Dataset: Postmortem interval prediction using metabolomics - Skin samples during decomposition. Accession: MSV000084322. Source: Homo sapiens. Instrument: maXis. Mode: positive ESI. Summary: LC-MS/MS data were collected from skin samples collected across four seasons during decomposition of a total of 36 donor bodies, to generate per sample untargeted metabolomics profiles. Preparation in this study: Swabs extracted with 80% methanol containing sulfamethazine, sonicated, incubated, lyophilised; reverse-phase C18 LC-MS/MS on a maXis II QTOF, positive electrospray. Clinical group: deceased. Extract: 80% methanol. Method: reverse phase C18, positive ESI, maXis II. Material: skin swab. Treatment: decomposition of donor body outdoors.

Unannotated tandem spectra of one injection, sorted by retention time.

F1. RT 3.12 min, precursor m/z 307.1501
85.0272 <1.2> / 99.0443 <2.2> / 109.0485 <1.4> / 120.0701 <1.1> / 125.0995 <1.1> / 127.0408 <3.0> / 145.0478 <2.4> / 161.0709 <1.3> / 177.0570 <1.4> / 183.0901 <1.3> / 211.0591 <1.2> / 211.1387 <2.1> / 213.1299 <1.2> / 219.0233 <1.2> / 230.9220 <1.8> / 243.1452 <1.2> / 277.0859 <1.2> / 289.1341 <3.6> / 305.0936 <1.4> / 305.1375 <4.0> / 305.2201 <1.7> / 307.1512 <100.0>

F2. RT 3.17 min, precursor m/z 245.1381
93.0701 <11.8> / 97.0659 <2.6> / 98.0584 <13.4> / 109.1040 <12.8> / 117.1154 <3.7> / 121.1007 <13.4> / 124.0946 <10.8> / 125.0961 <12.4> / 145.1044 <10.2> / 163.1118 <8.8> / 167.1035 <5.3> / 181.1270 <13.2> / 191.1046 <14.9> / 191.9837 <4.1> / 197.0819 <3.3> / 198.1868 <35.2> / 203.0054 <9.2> / 209.1176 <22.2> / 209.1679 <9.0> / 226.1515 <9.0> / 229.1420 <8.6> / 245.1354 <100.0>

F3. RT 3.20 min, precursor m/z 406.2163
117.0565 <27.1> / 159.8848 <32.4> / 175.1069 <38.6> / 177.0887 <33.8> / 181.0299 <24.6> / 191.0729 <58.9> / 195.1063 <28.5> / 199.0886 <31.9> / 218.0409 <27.1> / 233.0746 <35.7> / 237.1115 <35.7> / 297.0996 <25.6> / 303.0887 <27.1> / 328.1031 <39.1> / 339.2148 <25.6> / 340.2054 <34.8> / 347.1423 <25.1> / 353.1739 <33.3> / 371.2296 <41.1> / 379.0993 <30.9> / 381.7034 <31.9> / 406.2194 <100.0>

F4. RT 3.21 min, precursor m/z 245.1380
95.0498 <53.8> / 99.0722 <45.3> / 101.0258 <37.6> / 105.0687 <100.0> / 109.1051 <41.9> / 121.1004 <30.8> / 139.1063 <69.2> / 140.0427 <43.6> / 141.0987 <59.0> / 173.1035 <41.0> / 176.0323 <32.5> / 185.1239 <44.4> / 196.1025 <36.7> / 198.1860 <38.5> / 199.0602 <29.1> / 199.1383 <18.8> / 200.1966 <53.8> / 203.0505 <52.1> / 223.0774 <30.8> / 226.1254 <29.9> / 226.9098 <23.9> / 227.1271 <57.3>

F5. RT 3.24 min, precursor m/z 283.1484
93.0686 <10.0> / 97.1036 <7.7> / 105.0226 <9.1> / 105.0750 <9.6> / 121.0307 <7.7> / 130.0948 <8.0> / 137.1322 <8.6> / 179.9843 <8.5> / 180.0676 <8.2> / 180.1170 <8.3> / 197.0060 <9.2> / 199.0482 <10.8> / 224.1351 <8.0> / 239.1070 <10.5> / 243.0951 <9.7> / 247.1379 <8.3> / 254.0810 <10.3> / 264.1337 <11.7> / 265.1271 <17.6> / 265.1723 <13.4> / 265.2483 <8.5> / 283.1508 <100.0>

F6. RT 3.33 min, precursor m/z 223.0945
85.0107 <5.8> / 99.0452 <4.4> / 101.0593 <6.7> / 105.0315 <5.2> / 121.0926 <4.7> / 122.0771 <5.5> / 139.0676 <3.8> / 159.1109 <3.6> / 163.1360 <2.7> / 178.0872 <3.4> / 181.0675 <6.3> / 183.0821 <3.5> / 187.1147 <4.7> / 187.1455 <3.2> / 195.0900 <3.2> / 197.0733 <3.1> / 202.1118 <3.5> / 205.1462 <2.7> / 206.1279 <4.6> / 207.1417 <10.2> / 217.0710 <4.8> / 223.0927 <100.0>

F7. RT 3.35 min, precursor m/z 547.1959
233.0788 <12.4> / 337.1046 <100.0> / 338.1081 <22.5>

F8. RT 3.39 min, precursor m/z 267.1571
99.0809 <6.9> / 135.0917 <8.4> / 159.1151 <9.5> / 168.0915 <9.0> / 187.1136 <7.9> / 197.0115 <9.9> / 199.0161 <8.4> / 205.1091 <9.5> / 209.1091 <8.0> / 218.1039 <7.6> / 225.1146 <10.3> / 231.1458 <8.4> / 244.0503 <7.1> / 245.0625 <6.3> / 249.0605 <6.8> / 249.1149 <20.5> / 249.1687 <7.6> / 250.1208 <13.6> / 250.1492 <7.9> / 251.1655 <14.0> / 265.1344 <8.4> / 267.1540 <100.0>

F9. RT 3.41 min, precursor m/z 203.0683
105.0097 <4.8> / 105.0358 <17.8> / 105.0612 <3.9> / 116.9657 <10.8> / 138.1373 <9.3> / 157.1316 <7.6> / 169.0828 <8.2> / 179.0105 <7.1> / 201.1177 <8.4> / 203.0645 <100.0>

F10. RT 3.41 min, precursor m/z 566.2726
123.0467 <8.5> / 163.0390 <5.1> / 165.0567 <5.6> / 193.0473 <4.9> / 247.1359 <14.9> / 275.1256 <17.4> / 285.0775 <7.1> / 286.0795 <4.4> / 293.1370 <36.4> / 294.1433 <12.6> / 303.0884 <18.9> / 365.1310 <5.0> / 409.1711 <10.0> / 445.1858 <100.0> / 446.1922 <24.1> / 447.1870 <6.9>

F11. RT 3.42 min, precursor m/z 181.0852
91.0525 <6.9> / 97.9697 <6.5> / 105.0327 <100.0> / 106.0374 <26.3> / 107.0873 <4.6> / 123.0387 <46.9> / 139.0760 <5.3> / 159.9530 <4.3> / 163.0027 <6.9> / 163.0701 <30.2> / 163.1343 <6.2> / 164.1205 <7.0> / 165.1305 <5.8> / 171.9933 <6.1> / 181.0821 <50.4>

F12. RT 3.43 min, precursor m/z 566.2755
124.0507 <11.5> / 165.0556 <13.5> / 179.0703 <13.3> / 234.0838 <13.1> / 243.1168 <16.0> / 247.1500 <12.2> / 257.0988 <12.2> / 275.1254 <18.0> / 277.0981 <19.6> / 278.0932 <11.3> / 293.1396 <59.8> / 295.1453 <16.7> / 313.1124 <13.1> / 337.1033 <34.7> / 338.1067 <17.8> / 365.1528 <12.5> / 391.1569 <14.1> / 419.1460 <11.3> / 445.1862 <100.0> / 446.1833 <20.6> / 492.2028 <11.7> / 566.2803 <16.5>
